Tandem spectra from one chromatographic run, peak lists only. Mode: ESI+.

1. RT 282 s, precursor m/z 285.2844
240.2314 Th, 100
241.2325 Th, 13
183.1711 Th, 8
240.0648 Th, 8
250.0752 Th, 6
243.2352 Th, 6
225.0390 Th, 5
241.0591 Th, 5
241.0931 Th, 5
271.1838 Th, 5
248.2594 Th, 5
197.1122 Th, 5
109.0664 Th, 5
269.1882 Th, 5

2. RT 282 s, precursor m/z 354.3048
292.2621 Th, 100
320.2575 Th, 89
85.1032 Th, 79
161.0634 Th, 78
249.0973 Th, 74
223.0951 Th, 72
209.1292 Th, 67
233.1040 Th, 67
187.0752 Th, 66
352.1919 Th, 66
303.2296 Th, 65
278.2628 Th, 64
185.0039 Th, 63
334.2517 Th, 63

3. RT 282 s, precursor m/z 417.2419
245.1360 Th, 100
399.2428 Th, 100
415.2138 Th, 95
227.1269 Th, 79
229.1445 Th, 72
155.1043 Th, 70
171.1042 Th, 65
189.1066 Th, 63
125.0927 Th, 50
400.2468 Th, 44
401.2324 Th, 43
303.1527 Th, 42
255.1362 Th, 41
143.1082 Th, 39

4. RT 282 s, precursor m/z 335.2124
335.2145 Th, 100
333.2114 Th, 72
317.1738 Th, 68
144.0780 Th, 50
325.6873 Th, 49
326.1185 Th, 48
315.1991 Th, 45
316.0547 Th, 45
223.0565 Th, 42
279.2364 Th, 42
179.0670 Th, 41
204.0403 Th, 41
312.1360 Th, 41
307.1630 Th, 40

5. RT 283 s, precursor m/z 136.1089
131.1061 Th, 100
115.9562 Th, 79

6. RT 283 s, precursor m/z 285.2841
240.2331 Th, 100
241.2357 Th, 26
240.0680 Th, 13
264.1278 Th, 11
247.0706 Th, 11
183.1702 Th, 10
249.0563 Th, 10
143.1000 Th, 10
218.0876 Th, 10
116.1018 Th, 9
123.0767 Th, 9
259.2983 Th, 9
259.8723 Th, 9
218.1199 Th, 9

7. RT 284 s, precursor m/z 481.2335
425.1222 Th, 100
479.2333 Th, 60
479.2806 Th, 58
137.0583 Th, 56
395.0713 Th, 55
479.2440 Th, 44
155.1079 Th, 43
410.0967 Th, 42
185.1418 Th, 41
78.1037 Th, 41
421.1832 Th, 40
99.0459 Th, 37
403.1353 Th, 36
167.1360 Th, 36

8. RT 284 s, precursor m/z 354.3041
167.1061 Th, 100
320.2552 Th, 92
324.1982 Th, 81
306.1032 Th, 75
99.0677 Th, 71
137.1306 Th, 61
227.1801 Th, 60
231.0603 Th, 60
235.1014 Th, 60
277.1117 Th, 60
237.1535 Th, 59
275.1307 Th, 59
225.1359 Th, 58
293.1711 Th, 57

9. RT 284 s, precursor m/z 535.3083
533.2928 Th, 100
425.1156 Th, 71
533.3732 Th, 58
515.3032 Th, 57
307.1600 Th, 52
393.2173 Th, 48
372.6840 Th, 42
419.7018 Th, 40
420.2465 Th, 39
379.3489 Th, 39
419.2342 Th, 39
233.1160 Th, 37
266.1500 Th, 36
533.1777 Th, 36

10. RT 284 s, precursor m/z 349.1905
109.0642 Th, 100
245.0677 Th, 93
267.1022 Th, 93
285.1840 Th, 84
113.0956 Th, 81
134.1037 Th, 79
143.0857 Th, 79
278.1762 Th, 75
188.1327 Th, 73
264.1245 Th, 71
277.1349 Th, 70
304.1633 Th, 70
117.0646 Th, 68
328.1376 Th, 67

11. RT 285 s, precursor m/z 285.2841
285.2871 Th, 100
240.2326 Th, 47
234.0492 Th, 21
215.0470 Th, 20
241.0528 Th, 19
235.0368 Th, 19
207.0757 Th, 17
81.0704 Th, 17
175.1044 Th, 17
256.0836 Th, 17
227.0356 Th, 16
245.0796 Th, 16
276.1313 Th, 16
164.1490 Th, 15

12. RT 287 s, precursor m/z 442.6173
401.0667 Th, 100
431.1159 Th, 99
440.1170 Th, 94
424.0983 Th, 64
440.2275 Th, 53
409.0863 Th, 53
393.0807 Th, 45
440.2665 Th, 45
425.2404 Th, 45
354.8737 Th, 38
282.1396 Th, 38
394.6756 Th, 38
366.7325 Th, 37
403.1263 Th, 36

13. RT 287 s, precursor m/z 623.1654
416.0881 Th, 100
401.0646 Th, 88
621.4042 Th, 77
393.0640 Th, 72
407.0960 Th, 59
311.0178 Th, 58
400.0819 Th, 56
620.8887 Th, 53
593.1230 Th, 50
425.1221 Th, 48
126.1065 Th, 47
375.2116 Th, 47
184.0725 Th, 46
620.3746 Th, 46

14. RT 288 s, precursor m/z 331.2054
313.2030 Th, 100
189.1117 Th, 99
171.1001 Th, 85
314.2030 Th, 40
190.1102 Th, 35
125.0961 Th, 33
124.1165 Th, 30
97.1004 Th, 30
101.0585 Th, 28
235.1072 Th, 27
107.0823 Th, 26
180.0774 Th, 26
241.1018 Th, 26
281.2481 Th, 26

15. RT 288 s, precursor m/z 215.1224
105.0539 Th, 100
191.1087 Th, 21
133.9284 Th, 16
193.1805 Th, 14
195.1134 Th, 14
173.0904 Th, 14
196.1740 Th, 14
182.0807 Th, 12
203.0857 Th, 11
215.1230 Th, 11
140.0545 Th, 9
190.1085 Th, 9
123.0699 Th, 8
176.0513 Th, 8

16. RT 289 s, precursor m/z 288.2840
253.2191 Th, 100
106.0855 Th, 97
232.1351 Th, 62
249.1119 Th, 59
271.2421 Th, 59
198.0769 Th, 54
200.0707 Th, 53
81.0328 Th, 52
96.0774 Th, 52
206.0832 Th, 52
268.1404 Th, 52
189.1219 Th, 50
259.1536 Th, 50
263.9204 Th, 50

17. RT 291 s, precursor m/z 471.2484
245.1342 Th, 100
171.1019 Th, 97
272.2559 Th, 94
309.1544 Th, 94
455.2606 Th, 81
336.2041 Th, 67
289.2411 Th, 66
283.1672 Th, 63
195.1051 Th, 59
318.2586 Th, 58
469.2494 Th, 58
283.1437 Th, 56
469.2069 Th, 56
189.1110 Th, 54

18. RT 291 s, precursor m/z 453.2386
453.2445 Th, 100
451.2622 Th, 67
307.1552 Th, 35
386.2014 Th, 34
257.1072 Th, 31
404.6947 Th, 31
417.2706 Th, 30
147.0503 Th, 30
325.1444 Th, 29
119.0843 Th, 29
244.1118 Th, 29
307.1936 Th, 28
143.0831 Th, 28
85.0645 Th, 27

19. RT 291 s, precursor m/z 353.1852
351.1667 Th, 100
267.0985 Th, 71
110.9993 Th, 66
167.1104 Th, 66
286.0783 Th, 65
210.1257 Th, 61
256.1348 Th, 61
107.0860 Th, 60
208.7950 Th, 58
305.1807 Th, 58
259.3268 Th, 57
333.1385 Th, 57
182.9922 Th, 55
245.1382 Th, 53

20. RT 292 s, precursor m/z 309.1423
161.0611 Th, 100
137.0591 Th, 90
133.0651 Th, 84
179.0833 Th, 79
207.0737 Th, 77
277.1250 Th, 71
176.0802 Th, 63
214.0587 Th, 62
162.0650 Th, 61
235.0735 Th, 59
249.1244 Th, 58
288.1622 Th, 56
290.1833 Th, 55
173.0589 Th, 52

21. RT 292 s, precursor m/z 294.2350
268.2511 Th, 100
277.2136 Th, 95
169.0969 Th, 76
167.0508 Th, 68
274.2857 Th, 68
250.0807 Th, 65
219.1348 Th, 63
282.1231 Th, 63
121.0623 Th, 60
266.1657 Th, 56
289.1225 Th, 56
154.9069 Th, 55
107.0880 Th, 54
235.1742 Th, 52

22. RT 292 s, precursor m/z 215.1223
105.0543 Th, 100
164.0802 Th, 63
143.0497 Th, 52
170.0351 Th, 51
151.0765 Th, 45
185.0792 Th, 42
131.0054 Th, 37
105.0710 Th, 35
127.1099 Th, 34
158.0763 Th, 33
199.0219 Th, 23
155.1795 Th, 18
202.0970 Th, 10

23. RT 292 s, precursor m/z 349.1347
227.0537 Th, 100
195.1049 Th, 93
217.0538 Th, 81
220.1051 Th, 71
303.2123 Th, 70
341.6853 Th, 66
249.1154 Th, 65
235.1221 Th, 63
347.2348 Th, 63
333.2836 Th, 61
287.1597 Th, 60
291.1667 Th, 60
119.0821 Th, 59
332.2090 Th, 59

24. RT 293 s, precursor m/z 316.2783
280.2616 Th, 100
250.2492 Th, 46
278.2470 Th, 28
281.2694 Th, 16
298.2734 Th, 14
214.2142 Th, 12
248.2343 Th, 10
252.2634 Th, 9
137.1396 Th, 8
262.2474 Th, 7
93.0582 Th, 7
86.0622 Th, 7
197.1924 Th, 7
254.1033 Th, 7

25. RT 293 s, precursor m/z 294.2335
259.1150 Th, 100
252.0990 Th, 92
216.0843 Th, 84
83.0499 Th, 77
270.1384 Th, 77
265.1600 Th, 76
274.1604 Th, 76
149.0918 Th, 75
171.0304 Th, 67
171.0773 Th, 67
184.0598 Th, 67
197.1228 Th, 66
276.1709 Th, 65
124.1230 Th, 63

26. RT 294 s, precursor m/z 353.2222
353.2270 Th, 100
217.0802 Th, 38
161.0983 Th, 36
255.1036 Th, 36
343.1893 Th, 36
125.0917 Th, 36
251.1267 Th, 34
141.1233 Th, 32
97.1023 Th, 32
328.1008 Th, 31
148.0753 Th, 31
277.0845 Th, 31
147.0791 Th, 30
278.2154 Th, 30

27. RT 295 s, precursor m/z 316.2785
280.2632 Th, 100
240.1414 Th, 39
302.0213 Th, 34
248.0417 Th, 33
284.1357 Th, 28
284.0753 Th, 28
289.1563 Th, 27
177.0508 Th, 27
257.1039 Th, 27
110.1057 Th, 26
107.0859 Th, 26
112.0712 Th, 26
148.0196 Th, 26
201.0825 Th, 26

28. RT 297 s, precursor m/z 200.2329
200.2357 Th, 100
81.0649 Th, 16
158.0536 Th, 15
140.0543 Th, 14
197.1060 Th, 13
177.0904 Th, 12
174.0288 Th, 11
178.1116 Th, 11
119.0820 Th, 11
177.0322 Th, 11
113.1313 Th, 10
138.9729 Th, 10
156.9846 Th, 9
96.9599 Th, 7

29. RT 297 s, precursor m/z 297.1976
248.0434 Th, 100
275.0699 Th, 85
297.2020 Th, 48
280.2294 Th, 45
257.2434 Th, 38
142.9354 Th, 34
267.0658 Th, 34
275.1333 Th, 33
200.0564 Th, 33
257.0502 Th, 32
279.2333 Th, 31
290.1758 Th, 31
187.0065 Th, 31
205.9981 Th, 30

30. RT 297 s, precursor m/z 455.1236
425.0830 Th, 100
440.1030 Th, 41
426.0811 Th, 18
453.1880 Th, 16
453.2459 Th, 10
367.0424 Th, 9
441.1057 Th, 9
453.2838 Th, 7
397.0909 Th, 7
428.0799 Th, 7
195.1436 Th, 6
389.1632 Th, 6
452.2624 Th, 6
153.0928 Th, 6

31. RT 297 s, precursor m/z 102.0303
88.0231 Th, 100
79.0159 Th, 80
91.0265 Th, 78
100.0385 Th, 24
97.0248 Th, 23
100.0205 Th, 19
92.1178 Th, 15

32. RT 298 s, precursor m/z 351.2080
351.2126 Th, 100
310.1792 Th, 14
349.1874 Th, 13
235.0884 Th, 12
340.2516 Th, 12
125.0648 Th, 12
270.1937 Th, 12
142.0918 Th, 11
193.1276 Th, 11
332.1505 Th, 11
328.0247 Th, 11
288.1619 Th, 11
301.2087 Th, 11
193.0952 Th, 10

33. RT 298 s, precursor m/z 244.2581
244.2609 Th, 100
125.0938 Th, 60
199.1143 Th, 55
182.9973 Th, 40
231.0504 Th, 38
202.1052 Th, 37
98.0754 Th, 36
226.1695 Th, 36
197.1477 Th, 35
203.1392 Th, 35
171.0979 Th, 34
227.0564 Th, 33
149.0600 Th, 33
166.9991 Th, 33

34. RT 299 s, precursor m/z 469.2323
467.2762 Th, 100
379.0338 Th, 48
426.1240 Th, 44
127.1165 Th, 39
288.9226 Th, 38
268.1335 Th, 36
218.1193 Th, 36
117.0707 Th, 35
193.1213 Th, 35
171.1006 Th, 34
227.0534 Th, 34
289.7046 Th, 33
110.0680 Th, 32
459.2731 Th, 32

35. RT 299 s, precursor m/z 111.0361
100.0319 Th, 100
100.0098 Th, 79
97.0089 Th, 77
88.0024 Th, 71
91.0284 Th, 68
109.0368 Th, 67
91.0037 Th, 61
88.0230 Th, 61
99.0100 Th, 59
98.0006 Th, 55
82.0174 Th, 52
79.0155 Th, 50
98.9249 Th, 45
96.9043 Th, 36

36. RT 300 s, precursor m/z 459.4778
230.2476 Th, 100
231.2504 Th, 16
212.2349 Th, 3

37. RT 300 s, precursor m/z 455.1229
425.0843 Th, 100
453.1810 Th, 73
453.2417 Th, 67
230.2478 Th, 55
413.1226 Th, 31
453.3651 Th, 30
426.0928 Th, 29
99.0460 Th, 23
253.1562 Th, 23
414.1345 Th, 22
209.1549 Th, 21
85.0635 Th, 21
161.0608 Th, 20
291.1130 Th, 20

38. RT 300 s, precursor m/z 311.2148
309.1997 Th, 100
293.2139 Th, 92
229.2125 Th, 86
252.2251 Th, 73
105.0677 Th, 69
293.1541 Th, 68
180.0697 Th, 66
99.0776 Th, 61
186.0963 Th, 61
157.0987 Th, 60
244.1122 Th, 59
235.0908 Th, 56
121.0976 Th, 55
265.1736 Th, 55

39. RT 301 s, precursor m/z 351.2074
351.2104 Th, 100
349.2009 Th, 75
333.2552 Th, 72
344.1332 Th, 61
270.1096 Th, 57
211.0936 Th, 53
237.2302 Th, 51
252.2324 Th, 49
224.1306 Th, 48
261.1122 Th, 48
303.1472 Th, 47
101.0546 Th, 46
349.1752 Th, 46
287.1738 Th, 42

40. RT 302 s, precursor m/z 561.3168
559.3221 Th, 100
373.2154 Th, 87
171.1030 Th, 87
230.2488 Th, 65
401.2254 Th, 65
544.3271 Th, 65
387.2297 Th, 63
177.0872 Th, 56
309.1120 Th, 50
525.3047 Th, 49
402.0211 Th, 48
177.1132 Th, 47
226.2271 Th, 47
395.1197 Th, 47

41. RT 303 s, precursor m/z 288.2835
230.2456 Th, 100
106.0831 Th, 31
190.1768 Th, 31
218.0311 Th, 30
203.0627 Th, 28
266.0907 Th, 27
148.1260 Th, 27
172.0913 Th, 27
202.0514 Th, 27
285.1057 Th, 26
184.0056 Th, 26
159.0359 Th, 26
231.2471 Th, 26
233.0544 Th, 25

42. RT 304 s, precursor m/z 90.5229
79.0179 Th, 100
88.0229 Th, 53
90.5258 Th, 23
80.0235 Th, 13

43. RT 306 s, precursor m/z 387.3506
268.2616 Th, 100
269.2646 Th, 22
385.2355 Th, 19
385.2713 Th, 19
160.0954 Th, 15
309.1116 Th, 15
120.1029 Th, 15
109.1035 Th, 14
247.0779 Th, 14
321.1659 Th, 14
350.0392 Th, 13
91.0494 Th, 13
119.0799 Th, 13
365.1490 Th, 13

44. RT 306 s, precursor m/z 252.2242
226.0712 Th, 100
232.0957 Th, 95
107.0839 Th, 88
203.0913 Th, 88
217.2093 Th, 78
187.0910 Th, 77
246.0591 Th, 75
209.0797 Th, 74
203.0346 Th, 71
235.2292 Th, 58
127.0875 Th, 57
229.0946 Th, 55
128.9023 Th, 52
207.0987 Th, 52

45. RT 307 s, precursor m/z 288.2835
230.2483 Th, 100
235.2048 Th, 57
233.0916 Th, 54
212.2431 Th, 39
279.1562 Th, 35
88.0736 Th, 34
129.0901 Th, 33
247.0907 Th, 33
244.0343 Th, 31
265.1216 Th, 31
125.0919 Th, 30
201.0518 Th, 30
268.1505 Th, 30
243.0974 Th, 29

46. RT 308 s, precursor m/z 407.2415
121.0394 Th, 100
287.2364 Th, 86
288.2370 Th, 48
269.2380 Th, 46
389.2380 Th, 44
405.2570 Th, 39
214.1115 Th, 37
167.1025 Th, 36
133.1052 Th, 35
261.2246 Th, 34
279.1761 Th, 34
256.0873 Th, 34
121.1085 Th, 32
145.0733 Th, 32

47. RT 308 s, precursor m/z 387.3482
298.2798 Th, 100
268.2644 Th, 94
269.2707 Th, 69
385.2832 Th, 57
254.2469 Th, 55
371.2087 Th, 41
375.7215 Th, 40
189.0893 Th, 38
385.2578 Th, 36
195.9624 Th, 34
385.2219 Th, 33
137.0979 Th, 32
239.2237 Th, 32
385.1924 Th, 31

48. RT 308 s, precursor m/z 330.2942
294.2782 Th, 100
264.2701 Th, 33
312.2859 Th, 33
228.2311 Th, 23
230.2555 Th, 21
211.2079 Th, 21
259.1027 Th, 18
262.2485 Th, 17
290.1492 Th, 17
291.1376 Th, 17
313.2911 Th, 17
133.0960 Th, 16
236.1033 Th, 16
275.2001 Th, 15

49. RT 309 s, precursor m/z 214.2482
214.2522 Th, 100
212.1242 Th, 10
107.0841 Th, 10
94.9048 Th, 9
162.0042 Th, 9
175.1995 Th, 8
121.0603 Th, 7
123.0833 Th, 7
174.9309 Th, 5
131.0877 Th, 5
210.1028 Th, 5
175.1021 Th, 2
168.0119 Th, 2

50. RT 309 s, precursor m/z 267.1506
228.0491 Th, 100
211.1022 Th, 98
218.0405 Th, 97
209.0790 Th, 95
210.1288 Th, 91
233.0429 Th, 89
265.1345 Th, 88
199.1233 Th, 86
227.0840 Th, 85
187.0667 Th, 83
200.0287 Th, 83
245.1282 Th, 83
217.0424 Th, 80
121.0668 Th, 78

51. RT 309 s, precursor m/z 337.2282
335.2188 Th, 100
172.0004 Th, 63
179.1200 Th, 61
306.1671 Th, 58
272.2036 Th, 56
211.0993 Th, 52
236.1033 Th, 51
123.0833 Th, 50
171.1245 Th, 50
181.1501 Th, 49
187.1348 Th, 49
291.1706 Th, 49
129.0697 Th, 48
210.1172 Th, 47

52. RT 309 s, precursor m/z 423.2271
421.2577 Th, 100
227.0960 Th, 44
281.1616 Th, 38
123.1142 Th, 38
83.0845 Th, 37
175.1047 Th, 37
179.0668 Th, 37
237.0860 Th, 37
384.1862 Th, 35
121.0625 Th, 35
149.0896 Th, 35
229.1611 Th, 35
265.1572 Th, 35
165.0839 Th, 34

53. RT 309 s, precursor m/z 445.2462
427.2467 Th, 100
443.2424 Th, 98
382.1643 Th, 44
258.0689 Th, 44
309.2169 Th, 43
415.7924 Th, 43
155.1004 Th, 42
254.1545 Th, 42
254.8753 Th, 40
291.1808 Th, 40
426.1685 Th, 39
127.0719 Th, 39
341.3279 Th, 39
383.2545 Th, 37

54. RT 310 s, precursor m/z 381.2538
381.2580 Th, 100
379.2026 Th, 16
379.2333 Th, 11
329.2593 Th, 10
353.2002 Th, 9
329.0968 Th, 8
309.1431 Th, 8
172.1203 Th, 8
230.2438 Th, 8
161.1136 Th, 7
299.1209 Th, 7
348.2843 Th, 7
93.0678 Th, 7
203.0772 Th, 7

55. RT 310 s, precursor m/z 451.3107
268.2620 Th, 100
269.2655 Th, 31
449.2897 Th, 15
395.1143 Th, 13
121.0382 Th, 8
273.1104 Th, 7
217.1419 Th, 7
445.2267 Th, 7
319.2500 Th, 7
177.0668 Th, 6
291.1329 Th, 6
155.0432 Th, 6
222.1236 Th, 6
271.2257 Th, 6

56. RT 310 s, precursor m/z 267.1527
197.1453 Th, 100
217.1272 Th, 92
249.1492 Th, 92
143.9749 Th, 87
171.1035 Th, 81
167.1075 Th, 77
251.1994 Th, 77
255.1356 Th, 77
263.1482 Th, 73
81.0722 Th, 71
159.0337 Th, 71
229.0675 Th, 71
199.0333 Th, 69
225.1445 Th, 68

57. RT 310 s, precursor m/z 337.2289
335.2162 Th, 100
335.6642 Th, 36
96.0950 Th, 35
239.1157 Th, 35
275.2018 Th, 33
318.2373 Th, 33
321.2456 Th, 32
301.0987 Th, 31
125.0985 Th, 30
318.1379 Th, 30
199.1484 Th, 29
269.1549 Th, 29
162.1383 Th, 28
236.0816 Th, 28

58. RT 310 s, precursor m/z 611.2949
609.3273 Th, 100
608.3512 Th, 52
393.2144 Th, 47
321.2302 Th, 46
395.1268 Th, 44
608.3925 Th, 43
220.0609 Th, 42
297.2021 Th, 41
549.3220 Th, 41
574.3132 Th, 41
123.0368 Th, 40
251.0449 Th, 40
482.2318 Th, 39
191.1004 Th, 38

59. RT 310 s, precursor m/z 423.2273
421.2093 Th, 100
421.2540 Th, 72
191.1087 Th, 61
303.0774 Th, 47
359.2215 Th, 45
134.1058 Th, 40
243.1053 Th, 40
263.1611 Th, 40
339.0749 Th, 40
381.1165 Th, 38
203.1453 Th, 36
233.0639 Th, 36
375.7442 Th, 36
121.0426 Th, 36

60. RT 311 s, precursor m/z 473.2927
473.2933 Th, 100
268.2609 Th, 67
206.0461 Th, 61
173.1323 Th, 52
471.3270 Th, 40
334.1891 Th, 31
213.1106 Th, 30
435.3463 Th, 30
453.3262 Th, 29
175.0466 Th, 29
312.1353 Th, 28
359.1121 Th, 28
471.2911 Th, 28
231.0781 Th, 27

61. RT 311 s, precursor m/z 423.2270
423.2312 Th, 100
421.2532 Th, 47
421.2868 Th, 35
381.0884 Th, 30
383.1018 Th, 28
381.1241 Th, 25
361.1702 Th, 24
385.0559 Th, 24
83.0826 Th, 22
263.0770 Th, 22
95.0870 Th, 21
141.0902 Th, 21
200.2310 Th, 21
165.1270 Th, 21

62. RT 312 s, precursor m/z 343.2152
179.1543 Th, 100
240.2297 Th, 91
105.0322 Th, 75
301.1690 Th, 74
145.0634 Th, 71
328.1260 Th, 71
207.0270 Th, 69
341.2159 Th, 69
209.2321 Th, 67
233.0638 Th, 67
327.2217 Th, 67
165.1296 Th, 62
245.1014 Th, 62
332.1363 Th, 61

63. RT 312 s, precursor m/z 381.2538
223.1539 Th, 100
379.2412 Th, 73
343.2395 Th, 70
379.6892 Th, 67
311.1934 Th, 63
189.1217 Th, 61
209.1602 Th, 60
327.2542 Th, 60
143.1030 Th, 58
191.0728 Th, 58
371.1747 Th, 57
93.0658 Th, 57
152.0345 Th, 57
155.1039 Th, 57

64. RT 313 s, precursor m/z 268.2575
211.2024 Th, 100
134.1012 Th, 53
240.0583 Th, 51
247.1374 Th, 51
137.1350 Th, 50
257.1072 Th, 43
263.0772 Th, 40
159.1165 Th, 39
242.0570 Th, 39
250.1222 Th, 39
110.0306 Th, 39
223.1746 Th, 37
225.0907 Th, 37
125.0962 Th, 36

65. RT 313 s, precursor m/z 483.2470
267.1198 Th, 100
239.1240 Th, 90
481.2323 Th, 77
295.1512 Th, 64
268.2708 Th, 59
273.1681 Th, 57
265.1472 Th, 48
169.1254 Th, 43
383.2463 Th, 40
397.2939 Th, 40
199.1344 Th, 40
296.1844 Th, 39
297.1883 Th, 39
452.2462 Th, 39

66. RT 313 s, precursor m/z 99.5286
92.0033 Th, 100
88.0044 Th, 97
82.0140 Th, 77
97.0083 Th, 64
90.0457 Th, 32
88.0212 Th, 26

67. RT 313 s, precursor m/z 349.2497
145.0493 Th, 100
91.0380 Th, 44
311.1259 Th, 43
105.0690 Th, 28
163.0596 Th, 24
314.1533 Th, 23
85.0260 Th, 22
183.1888 Th, 22
213.1165 Th, 21
237.0949 Th, 21
82.0302 Th, 21
146.0552 Th, 20
127.0325 Th, 19
305.2189 Th, 19

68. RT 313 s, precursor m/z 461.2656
245.1401 Th, 100
230.2469 Th, 95
227.1304 Th, 53
443.2612 Th, 53
273.1702 Th, 37
444.2642 Th, 33
199.1344 Th, 30
459.2739 Th, 24
125.0952 Th, 23
459.4883 Th, 23
291.1974 Th, 21
459.2322 Th, 19
397.2328 Th, 19
217.1436 Th, 18

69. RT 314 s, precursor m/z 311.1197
142.9382 Th, 100
123.0834 Th, 46
174.0031 Th, 44
278.1099 Th, 44
291.1901 Th, 43
145.1021 Th, 40
260.1515 Th, 38
290.1359 Th, 38
117.0689 Th, 37
85.0591 Th, 35
131.0900 Th, 35
259.0708 Th, 35
309.1192 Th, 35
109.0289 Th, 34

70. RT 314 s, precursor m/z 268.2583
254.0959 Th, 100
211.2036 Th, 96
135.0841 Th, 64
257.1312 Th, 64
161.0987 Th, 59
146.9926 Th, 55
147.0385 Th, 55
187.1376 Th, 54
193.0785 Th, 53
239.1284 Th, 53
169.0507 Th, 53
236.2166 Th, 53
199.0533 Th, 50
157.0174 Th, 49

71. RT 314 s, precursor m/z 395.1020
365.0618 Th, 100
393.3055 Th, 100
104.0096 Th, 53
393.2742 Th, 48
291.2455 Th, 46
393.2234 Th, 44
269.2076 Th, 42
154.9295 Th, 39
183.9711 Th, 39
130.0167 Th, 37
224.8672 Th, 37
171.1090 Th, 36
267.0957 Th, 36
155.0931 Th, 36

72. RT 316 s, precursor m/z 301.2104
255.2104 Th, 100
109.1009 Th, 38
133.1029 Th, 36
185.1263 Th, 34
283.2086 Th, 34
211.1485 Th, 28
147.1153 Th, 26
226.1642 Th, 22
199.1454 Th, 21
125.1008 Th, 20
256.2157 Th, 18
201.1703 Th, 17
284.2007 Th, 17
121.0987 Th, 16

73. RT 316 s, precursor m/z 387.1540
341.1313 Th, 100
136.9201 Th, 55
323.1186 Th, 36
154.9321 Th, 35
364.1436 Th, 34
343.1611 Th, 29
308.8566 Th, 28
382.1487 Th, 28
305.1133 Th, 22
359.1427 Th, 22
192.8823 Th, 22
354.2149 Th, 20
255.2249 Th, 20
343.1351 Th, 20

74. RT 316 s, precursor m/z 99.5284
88.0232 Th, 100
97.0064 Th, 71

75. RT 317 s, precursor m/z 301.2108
256.2137 Th, 100
255.2082 Th, 98
171.1201 Th, 43
240.1869 Th, 43
185.1334 Th, 38
159.1165 Th, 31
168.0814 Th, 28
173.1387 Th, 27
107.0922 Th, 26
129.0492 Th, 26
213.1629 Th, 26
248.1301 Th, 26
121.0970 Th, 25
95.0803 Th, 25

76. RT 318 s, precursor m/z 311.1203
268.2620 Th, 100
142.9392 Th, 78
165.0836 Th, 21
171.0696 Th, 21
299.1540 Th, 20
193.0726 Th, 19
123.1140 Th, 18
125.0895 Th, 18
211.2079 Th, 18
99.0418 Th, 17
267.0984 Th, 17
121.1039 Th, 17
278.1823 Th, 17
109.0978 Th, 17

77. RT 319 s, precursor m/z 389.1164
389.1194 Th, 100
341.1265 Th, 43
359.0753 Th, 35
136.9157 Th, 30
341.0688 Th, 30
364.1482 Th, 30
360.0812 Th, 27
387.2356 Th, 25
189.1128 Th, 22
125.0917 Th, 22
356.0848 Th, 22
172.9417 Th, 21
323.1230 Th, 21
374.0950 Th, 18

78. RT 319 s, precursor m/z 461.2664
443.2589 Th, 100
273.1713 Th, 36
171.1006 Th, 35
227.1312 Th, 32
189.1064 Th, 24
245.1371 Th, 23
374.3103 Th, 22
228.1322 Th, 20
125.0965 Th, 19
173.1139 Th, 19
273.2221 Th, 18
172.9359 Th, 17
153.0916 Th, 16
195.0744 Th, 16

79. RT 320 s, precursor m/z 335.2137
335.2187 Th, 100
295.1914 Th, 9
235.1346 Th, 8
228.0986 Th, 8
263.1127 Th, 8
158.1264 Th, 7
280.2276 Th, 7
315.2018 Th, 7
263.0772 Th, 7
333.2059 Th, 7
253.0418 Th, 6
220.1348 Th, 6
287.2340 Th, 6
109.0619 Th, 6

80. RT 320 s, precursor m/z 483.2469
481.2604 Th, 100
239.1152 Th, 74
481.2776 Th, 67
481.2888 Th, 67
257.1136 Th, 63
241.0956 Th, 58
263.1482 Th, 58
315.1983 Th, 55
188.1542 Th, 53
441.2127 Th, 51
428.7191 Th, 49
458.2124 Th, 49
205.1284 Th, 48
349.2093 Th, 48

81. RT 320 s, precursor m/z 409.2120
407.2375 Th, 100
376.3269 Th, 99
398.2107 Th, 78
267.2286 Th, 72
145.0036 Th, 63
403.1067 Th, 63
273.1136 Th, 60
220.2086 Th, 59
230.2377 Th, 59
244.1242 Th, 59
184.0707 Th, 57
195.0356 Th, 57
392.2126 Th, 57
197.1257 Th, 56

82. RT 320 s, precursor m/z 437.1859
437.1908 Th, 100
435.2739 Th, 33
376.3178 Th, 27
395.1137 Th, 26
435.2337 Th, 23
410.3788 Th, 21
435.3137 Th, 20
313.1276 Th, 18
305.1077 Th, 18
159.1090 Th, 18
167.1100 Th, 16
240.0892 Th, 16
333.3309 Th, 16
347.1668 Th, 16

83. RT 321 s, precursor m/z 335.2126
333.2035 Th, 100
155.0680 Th, 68
191.1334 Th, 68
229.1579 Th, 68
187.0692 Th, 64
313.1417 Th, 64
133.0981 Th, 60
149.0894 Th, 60
285.9907 Th, 59
186.0878 Th, 58
203.1169 Th, 58
299.2023 Th, 56
123.0478 Th, 55
293.6785 Th, 55

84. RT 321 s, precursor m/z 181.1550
181.1587 Th, 100
125.0944 Th, 32
107.0846 Th, 27
124.1187 Th, 21
123.1119 Th, 18
167.0766 Th, 18
111.0790 Th, 15
109.1003 Th, 15
135.1148 Th, 15
95.9721 Th, 13
168.0891 Th, 13
121.1083 Th, 13
171.0696 Th, 13
91.0513 Th, 8

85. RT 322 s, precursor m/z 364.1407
154.9292 Th, 100
341.1227 Th, 68
352.6804 Th, 64
181.0883 Th, 62
135.1220 Th, 60
165.0939 Th, 60
149.0918 Th, 58
323.1317 Th, 58
324.1475 Th, 57
313.1029 Th, 55
329.1725 Th, 55
307.2198 Th, 50
317.1943 Th, 50
241.1512 Th, 49

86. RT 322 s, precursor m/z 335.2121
333.2019 Th, 100
171.1048 Th, 75
277.1183 Th, 75
143.1024 Th, 74
221.1195 Th, 74
109.1016 Th, 72
259.0547 Th, 72
317.2090 Th, 71
325.1449 Th, 70
265.1314 Th, 67
135.0387 Th, 63
243.1274 Th, 63
97.1006 Th, 62
181.1074 Th, 59

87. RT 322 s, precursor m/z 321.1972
176.0824 Th, 100
177.0882 Th, 68
258.0974 Th, 59
134.0921 Th, 55
152.0005 Th, 53
160.1175 Th, 53
281.1383 Th, 52
294.1840 Th, 52
179.1055 Th, 48
301.0992 Th, 48
147.0722 Th, 47
300.6815 Th, 47
212.0779 Th, 46
115.0534 Th, 45

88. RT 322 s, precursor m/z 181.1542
181.1575 Th, 100
123.1150 Th, 30
163.1444 Th, 24
109.0995 Th, 18
137.1353 Th, 17
91.0552 Th, 15
141.0173 Th, 15
111.0771 Th, 15
97.9654 Th, 14
95.0814 Th, 13
147.0843 Th, 13
97.0967 Th, 13
121.0997 Th, 13
138.1346 Th, 11

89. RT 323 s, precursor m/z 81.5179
79.0173 Th, 100
78.8743 Th, 88

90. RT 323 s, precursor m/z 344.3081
308.2942 Th, 100
309.2978 Th, 94
326.3042 Th, 69
240.2316 Th, 60
278.2823 Th, 39
290.2738 Th, 38
310.3100 Th, 36
253.2174 Th, 30
329.1478 Th, 29
213.1255 Th, 28
281.2852 Th, 28
335.1909 Th, 26
91.0514 Th, 25
306.2778 Th, 25

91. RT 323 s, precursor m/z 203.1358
161.9992 Th, 100
163.9454 Th, 96
108.9935 Th, 95
145.9641 Th, 95
161.0911 Th, 86

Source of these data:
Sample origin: Homo sapiens
MS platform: maXis
Extract: ethanol-water (1:1)
Time: 4 months after first collection (Time2)
Method: maXis Impact, ESI positive
Material: hand skin swab
Project: Trace detection 10 volunteers 4 months later Time2
Repository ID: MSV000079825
